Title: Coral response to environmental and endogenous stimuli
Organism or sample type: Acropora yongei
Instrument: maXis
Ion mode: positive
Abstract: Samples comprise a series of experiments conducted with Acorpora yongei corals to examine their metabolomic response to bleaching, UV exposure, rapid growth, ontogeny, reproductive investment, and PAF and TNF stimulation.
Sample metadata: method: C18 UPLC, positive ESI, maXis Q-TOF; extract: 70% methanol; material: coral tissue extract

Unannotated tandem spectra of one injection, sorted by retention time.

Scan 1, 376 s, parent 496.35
mid (5-25%): m/z 104.11 478.34 409.82 387.15 367.80 479.33 380.22 368.89 183.11 185.07 166.06 240.09 98.98 205.03 352.92 391.12 437.34 199.04 258.11 496.34 431.85 287.20 330.90 295.22 460.28 151.03 403.97
high (above 25% of base peak): m/z 184.07

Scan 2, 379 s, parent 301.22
mid (5-25%): m/z 269.92 239.93 244.92 115.06 255.14 118.07 187.16 105.07 183.12 215.14 254.90 123.08
high (above 25% of base peak): m/z 117.07 131.09 159.12 145.10 129.07 185.13 173.13 119.09 91.05 107.09 213.13 237.12 133.10 169.10 58.98 135.12

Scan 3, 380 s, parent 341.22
high (above 25% of base peak): m/z 146.10 134.09 131.09 228.18 143.08 284.88 339.34 133.09 237.93 268.36 323.19 147.09 203.09 265.13 141.08 187.13 135.10 188.14 94.07 107.08 144.08 175.14 184.12 288.20 119.66 168.07 247.01 253.10

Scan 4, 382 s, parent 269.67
mid (5-25%): m/z 159.06 206.42 129.52 168.54 153.91 212.92 154.94 199.05 213.56 213.93 269.66 192.96 241.04 190.93 250.65 172.95 228.98 112.99 156.97 211.97 227.10 166.54
high (above 25% of base peak): m/z 138.53 226.01 104.10 118.92 237.12 157.54

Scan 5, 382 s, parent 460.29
low (below 5%): m/z 138.53 179.00
mid (5-25%): m/z 418.25 195.00 399.23 419.25 120.97 266.28 146.00 308.49 166.54 337.27 460.27 208.99 432.26 258.45 334.89 232.65 283.11 158.98 400.23 228.98 272.93 246.99 410.17 260.03
high (above 25% of base peak): m/z 176.99 417.24

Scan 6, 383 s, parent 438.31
low (below 5%): m/z 285.30 142.03 358.87 268.29
mid (5-25%): m/z 267.29 284.29 155.01 364.26
high (above 25% of base peak): m/z 266.29

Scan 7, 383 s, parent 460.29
mid (5-25%): m/z 195.00 418.24 337.27 266.28 399.23 120.97 290.93 419.27 146.00 210.52 129.52 284.29 308.94 417.30 420.58 288.12 374.88 451.21 164.01 268.08 400.10 154.94 331.34 177.99 414.88 304.84
high (above 25% of base peak): m/z 417.24 176.99

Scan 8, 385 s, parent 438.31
low (below 5%): m/z 142.03 438.30 125.13 98.98 365.26 136.01 109.10 420.29 268.30
mid (5-25%): m/z 155.01 364.26 285.30
high (above 25% of base peak): m/z 266.29 284.30 267.29

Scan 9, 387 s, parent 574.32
mid (5-25%): m/z 391.31 390.31 474.85 91.05 121.10 518.72 123.03 104.11 488.82 125.00 380.82 317.00 516.45 259.23 337.10 147.12 485.38 343.60 140.14 186.08 133.10 173.01 185.97 309.61 446.27 528.32
high (above 25% of base peak): m/z 184.07 389.31

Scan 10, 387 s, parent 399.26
mid (5-25%): m/z 264.08 282.87 161.13 340.37 369.87 314.16 332.84 200.00 254.99 131.02 259.07 291.10 273.37 341.18 156.10 339.38 157.03 309.55 165.02 285.11 391.45 207.09 313.14 237.08 310.42 195.06 285.08
high (above 25% of base peak): m/z 283.26

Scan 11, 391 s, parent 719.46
mid (5-25%): m/z 372.23 514.25 634.24 624.75 283.08 680.07 631.78 365.09 305.75 571.16 601.76 635.25 193.02 618.70 535.29 548.77 301.14 371.16 123.94 370.41 612.72 658.35 582.89 601.33 606.27 505.70 514.13
high (above 25% of base peak): m/z 371.22

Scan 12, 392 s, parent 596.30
mid (5-25%): m/z 511.26 492.25 510.27 536.29 389.31 390.31 104.11 429.29 285.49 120.97 282.04 171.12 455.00 411.28 163.15 141.15 371.23 415.27 433.30 537.28 333.29 471.28
high (above 25% of base peak): m/z 509.27 208.00 596.29 491.26 176.99 535.28

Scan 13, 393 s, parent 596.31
mid (5-25%): m/z 484.84 104.11 139.11 120.97 413.88 444.76 501.97 389.31 486.34 285.13 365.11 390.33 596.34 481.25 186.08 208.52 316.27 454.92 505.18 594.34 302.91 282.03
high (above 25% of base peak): m/z 509.26 535.27 208.00 491.25 510.26 596.30

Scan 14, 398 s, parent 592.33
mid (5-25%): m/z 505.30 572.37 420.32 260.06 389.31 173.02 155.01 363.05 506.30 488.28 315.15 107.09 406.29 397.14 105.11 175.03 409.32 121.10 352.29 373.30 334.28
high (above 25% of base peak): m/z 184.07 407.32 333.28 104.11 487.29 408.32 590.38

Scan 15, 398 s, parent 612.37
mid (5-25%): m/z 554.30 104.11 407.31 496.58 507.23 146.98 509.12 365.21 342.18 184.07 197.08 408.32 464.75 490.17 525.28 426.97 528.28 177.00 377.08 125.00 210.00 414.19 293.22
high (above 25% of base peak): m/z 527.27 553.29 208.00 509.26 525.20

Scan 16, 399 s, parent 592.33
mid (5-25%): m/z 389.30 590.38 506.31 173.02 371.30 359.19 291.24 425.33 390.30 421.31 577.12 222.91 335.29 245.12 177.13 507.30 545.16 555.83 331.27 357.16
high (above 25% of base peak): m/z 184.07 407.32 487.28 333.28 104.11 408.32 334.28 505.29

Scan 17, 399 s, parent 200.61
mid (5-25%): m/z 158.05 133.54 147.08 126.03 156.07 111.03 117.03 140.05 184.05 131.05 142.55 161.01
high (above 25% of base peak): m/z 105.00 105.07 172.08 123.54 197.05 91.06 101.95 158.97 176.98 124.99 157.01 173.03 140.96 117.07 156.04 97.97

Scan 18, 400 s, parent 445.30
mid (5-25%): m/z 251.03 218.96 123.04 288.75 224.03 326.28 341.00 253.14 362.02 156.05 341.18 385.34 351.83 389.14 399.12 266.91 275.09 395.87 167.43 173.10 338.93 303.41 105.08 122.79 145.06 401.84 123.40
high (above 25% of base peak): m/z 445.29

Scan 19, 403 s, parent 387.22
low (below 5%): m/z 243.09 354.85 209.80
mid (5-25%): m/z 299.13 298.45 323.86 269.92 313.34 119.08 316.86 370.88 178.93 267.27 300.14 350.86 352.85 378.29 326.34 373.79 180.51 214.93 235.13 324.63 338.39 327.47 334.86
high (above 25% of base peak): m/z 324.33 325.33

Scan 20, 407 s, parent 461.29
mid (5-25%): m/z 375.18 388.47 434.20 217.09 386.85 255.10 265.18 363.85 386.91 437.19 307.16 461.30 251.12 156.05 175.14 400.21 169.05 278.11 316.79 337.05 271.98 353.89 265.10 217.02 442.18 211.09
high (above 25% of base peak): m/z 333.17 334.17

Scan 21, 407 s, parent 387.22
mid (5-25%): m/z 231.06 357.18 329.80 146.10 87.40 159.05 326.34 273.85 149.09 210.04 227.05 344.15 193.06 179.02 195.04 221.09 332.93 105.07 145.10 171.07 255.06 260.95 141.07 206.90 121.10 341.21 178.93
high (above 25% of base peak): m/z 324.33

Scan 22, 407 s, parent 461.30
mid (5-25%): m/z 153.06 445.24 345.15 256.96 267.12 255.13 119.09 274.92 358.19 291.08 328.06 195.06 225.10 156.04 309.00 251.13 211.09 355.95 197.08 216.06 368.90 213.00 329.89 184.08
high (above 25% of base peak): m/z 333.17 252.13 169.05 334.17

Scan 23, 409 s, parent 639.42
mid (5-25%): m/z 184.07 185.07 595.03 446.85 617.72 426.17 621.01 515.77 208.00 290.17 538.83 157.02 315.27 415.00 441.31 575.09 173.08 467.84 474.35 636.39 441.18 381.03 499.38 430.85 392.04 610.29 185.09
high (above 25% of base peak): m/z 639.41

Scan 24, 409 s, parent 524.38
low (below 5%): m/z 185.07 340.49 477.93 278.91 339.48 403.21 381.72 234.06 319.46 375.64 258.11 342.31 298.01 365.94 392.85 402.25
mid (5-25%): m/z 104.11 524.37 341.31 400.00 365.37 506.36 412.83 507.35 243.07 338.48 135.99
high (above 25% of base peak): m/z 184.07

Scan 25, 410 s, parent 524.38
low (below 5%): m/z 240.10 256.91 300.92 372.84 220.87 155.01 348.49
mid (5-25%): m/z 341.30 506.36 185.08 105.11 524.37 406.92 301.14 362.87 258.11 150.97 330.48 427.66 98.99 508.37 166.07 334.88 386.49 311.31 342.87
high (above 25% of base peak): m/z 184.07 104.11

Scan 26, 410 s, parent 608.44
low (below 5%): m/z 482.35 550.72 567.10 447.14 333.16 551.76 606.43 533.11
mid (5-25%): m/z 125.00 608.43 605.43 506.29 301.14 145.10 517.27 149.13 474.83 331.18 374.25 185.08 331.09 478.22 478.10 498.78 562.31 373.25 354.16
high (above 25% of base peak): m/z 184.07

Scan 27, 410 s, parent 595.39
mid (5-25%): m/z 455.83 269.67 496.79 354.77 517.35 420.32 368.86 533.28 337.17 293.23 325.12 184.08 505.28 561.39 311.15 407.32 494.81 571.36 201.03 473.33 573.15 392.89 121.10 218.94 436.59 519.81 595.51
high (above 25% of base peak): m/z 595.38

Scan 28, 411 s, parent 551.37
low (below 5%): m/z 301.13 492.30 440.81 464.55
mid (5-25%): m/z 184.07 342.31 375.19 551.42 461.80 367.31 368.34 504.80 551.62 263.13 294.15 515.73 357.15 460.82 368.89 416.83 398.84 283.20 489.86 536.14 184.95 230.12 451.78
high (above 25% of base peak): m/z 551.36

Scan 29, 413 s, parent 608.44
low (below 5%): m/z 222.09 245.14 166.06 349.05 503.25 301.14 566.80 518.94 256.90 433.23 135.00 184.21 418.87
mid (5-25%): m/z 482.36 185.08 184.03 608.42 104.11 300.04 375.21 605.42 484.85 506.82 392.55 496.27 56.91 373.23
high (above 25% of base peak): m/z 184.07

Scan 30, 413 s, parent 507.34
mid (5-25%): m/z 331.14 350.90 474.08 288.93 217.94 155.08 292.85 492.82 253.16 390.21 370.87 379.92 400.83 372.84 382.81 443.82 199.11 400.87 421.25 191.07 371.16 392.87 423.17 342.89 410.87 442.10 367.31
high (above 25% of base peak): m/z 507.33

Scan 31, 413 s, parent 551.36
mid (5-25%): m/z 184.07 430.89 409.17 457.83 373.23 390.88 414.91 444.10 400.20 301.13 318.93 549.49 363.89 414.85 353.83 330.90 373.96 386.19 532.80 546.85 357.14 546.62 271.09 544.90 551.45 548.29 463.25
high (above 25% of base peak): m/z 551.35

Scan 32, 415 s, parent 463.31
mid (5-25%): m/z 286.14 224.91 201.08 388.85 402.34 294.32 243.12 430.33 170.05 358.85 374.85 179.07 237.11 310.02 156.07 186.08 346.23 239.06 401.17 419.17 463.36 310.14 337.96 301.11 325.20 337.16 337.83
high (above 25% of base peak): m/z 463.30

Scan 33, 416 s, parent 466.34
mid (5-25%): m/z 392.29 464.31 463.30 313.33 155.01 466.31 109.10 387.25 98.98 345.14 171.08 136.94 352.87 95.09 283.25 349.60 394.86 299.02 158.97 262.92 448.34 341.23 142.03 235.13 393.29
high (above 25% of base peak): m/z 294.32 312.33 295.32

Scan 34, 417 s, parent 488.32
low (below 5%): m/z 353.44 443.45 439.21 264.87 428.89 364.96 374.85 221.11
mid (5-25%): m/z 195.01 220.03 177.99 447.27 365.30 120.97 427.25 428.26 123.05 455.46 430.53 146.00 189.04 389.88 164.01 367.29 421.20
high (above 25% of base peak): m/z 445.27 176.99 446.28

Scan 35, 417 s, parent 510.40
mid (5-25%): m/z 508.32 167.98 450.25 507.37 185.99 157.53 375.19 283.30 124.94 357.90 373.23 422.22 105.11 300.02 185.08 220.95 381.11 402.03 508.40 125.00 184.11 283.69 135.00
high (above 25% of base peak): m/z 184.07 104.11 510.39 449.24 510.29

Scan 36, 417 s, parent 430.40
low (below 5%): m/z 120.10 126.10 159.05 388.01 430.39 222.92 311.89 154.94 428.32 247.24 402.21 296.89 314.22 344.89 200.94
mid (5-25%): m/z 312.30 430.33
high (above 25% of base peak): m/z 311.30

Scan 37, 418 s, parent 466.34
low (below 5%): m/z 294.57 296.32 98.98 314.33 292.98 260.54 151.15 320.11 156.01 121.10 196.99 292.69 335.20 401.15 124.02 294.26 125.13 387.41 409.36
mid (5-25%): m/z 392.29 313.33 466.33 155.01 393.30 448.33
high (above 25% of base peak): m/z 294.32 295.32 312.33

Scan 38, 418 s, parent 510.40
low (below 5%): m/z 70.68 396.85
mid (5-25%): m/z 125.00 105.11 508.34 449.25 450.25 412.80 510.29 49.96 101.36 328.60 510.32 175.63 261.10 167.98 287.22 397.16 199.03 166.06 251.12 305.93 391.47 185.08 431.53
high (above 25% of base peak): m/z 104.11 184.07 510.39

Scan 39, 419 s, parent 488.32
mid (5-25%): m/z 446.27 146.00 444.88 486.23 471.34 275.97 374.87 347.30 368.88 378.07 185.93 348.85 427.33 488.32 373.25 180.95 195.00 146.98 299.02 232.93 447.27 262.89 364.29 383.22 445.18 228.97
high (above 25% of base peak): m/z 445.27 176.99

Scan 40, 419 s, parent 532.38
mid (5-25%): m/z 475.32 288.21 451.85 532.39 512.83 447.79 515.27 251.13 406.84 449.80 249.03 337.23 485.24 223.00 302.89 305.17 370.84 421.19 459.85 464.27 434.26 146.98 471.26 256.90 272.06
high (above 25% of base peak): m/z 473.30 474.31 104.11

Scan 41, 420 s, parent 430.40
low (below 5%): m/z 285.18 356.14 276.90 305.13 294.92 184.07 255.64 314.06
mid (5-25%): m/z 430.39 313.30 430.32 157.00 97.10 292.93 326.88 414.88 315.11 182.99 251.06 253.02 288.10 318.85 226.96 314.51 379.88 146.12
high (above 25% of base peak): m/z 311.30 312.30

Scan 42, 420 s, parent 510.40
mid (5-25%): m/z 125.00 105.11 361.42 367.10 329.47 452.29 290.10 510.29 60.32 329.79 129.01 449.23 467.25 103.90 240.00 291.96 399.27 508.37 140.07 222.90 290.32 346.78 167.98 191.00 453.34
high (above 25% of base peak): m/z 184.08 104.11 510.39

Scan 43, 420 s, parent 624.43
mid (5-25%): m/z 624.42 238.08 444.13 622.03 185.08 255.12 539.81 218.98 376.87 325.24 367.30 274.99 600.13 107.97 326.93 178.97 224.11 226.96 442.87 490.81 461.79 306.14 186.32 532.77 442.30 603.24 503.46
high (above 25% of base peak): m/z 184.07

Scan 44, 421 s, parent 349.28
mid (5-25%): m/z 123.08 109.07 222.93 308.88 193.16 293.21 215.93 162.08 192.16 302.90 110.07 139.03 166.13 242.20 262.91 349.27 120.09 137.15 122.11 181.15 107.09 104.11 135.12 108.05 251.10 232.93 295.12
high (above 25% of base peak): m/z 179.14

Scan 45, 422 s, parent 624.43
mid (5-25%): m/z 624.44 622.04 220.90 499.73 238.07 588.84 185.08 295.15 429.23 354.89 541.28 263.12 350.89 181.09 492.80 238.10 400.29 509.27 569.32 616.80 422.87 349.07 550.40 504.85 211.09 249.16 463.35
high (above 25% of base peak): m/z 184.07

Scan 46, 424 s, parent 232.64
mid (5-25%): m/z 193.60 167.04 137.06 202.11 123.08 175.09 175.59 124.05 194.10 217.45 95.02 178.59 179.15 147.00 189.05 149.06 131.09 172.98 173.11 187.10 203.12 228.97 171.96 194.62 212.13 109.06
high (above 25% of base peak): m/z 193.10 184.09

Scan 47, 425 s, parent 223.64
mid (5-25%): m/z 175.59 192.66 182.95 110.98 211.06 168.08 184.59 185.61 105.07 128.99 167.60 212.64 212.73 143.44 202.11 155.04 134.05 134.94 163.96 221.13
high (above 25% of base peak): m/z 193.10 193.60 185.11 166.08 184.09 185.09 153.03 185.05

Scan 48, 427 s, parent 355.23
high (above 25% of base peak): m/z 135.12 142.07 197.12 240.19 121.11 267.13 187.15 209.17 294.90 117.07 110.10 274.90 314.91 336.89 144.08 328.23 134.10 142.94 162.14 175.13 279.17 293.17 147.12 186.49 265.15 95.08 226.16 260.02

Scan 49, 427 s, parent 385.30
mid (5-25%): m/z 269.93 110.98 229.08 121.07 267.11 354.88 243.17 270.15 280.33 119.05 238.90 332.87 257.87 158.02 172.05 376.62 292.91 149.04 276.10 135.00 244.92 300.88 327.88 335.87 370.21
high (above 25% of base peak): m/z 385.29 369.20 232.95

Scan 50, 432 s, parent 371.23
mid (5-25%): m/z 246.12 242.40 226.95 324.32 316.86 110.03 330.25 290.86 179.10 282.84 164.08 228.11 136.08 188.92 200.10 197.05 105.07 213.11 247.06 117.06 327.08 274.37 107.09 368.87 258.88 354.89 190.13
high (above 25% of base peak): m/z 245.12

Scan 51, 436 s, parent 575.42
mid (5-25%): m/z 355.22 106.05 312.89 249.19 214.93 575.16 575.52 370.89 374.17 415.87 179.13 489.20 352.87 379.92 399.26 484.80 381.18 520.84 368.88 466.80 381.23 432.84 291.13 350.84 370.92 320.87 236.93
high (above 25% of base peak): m/z 575.42
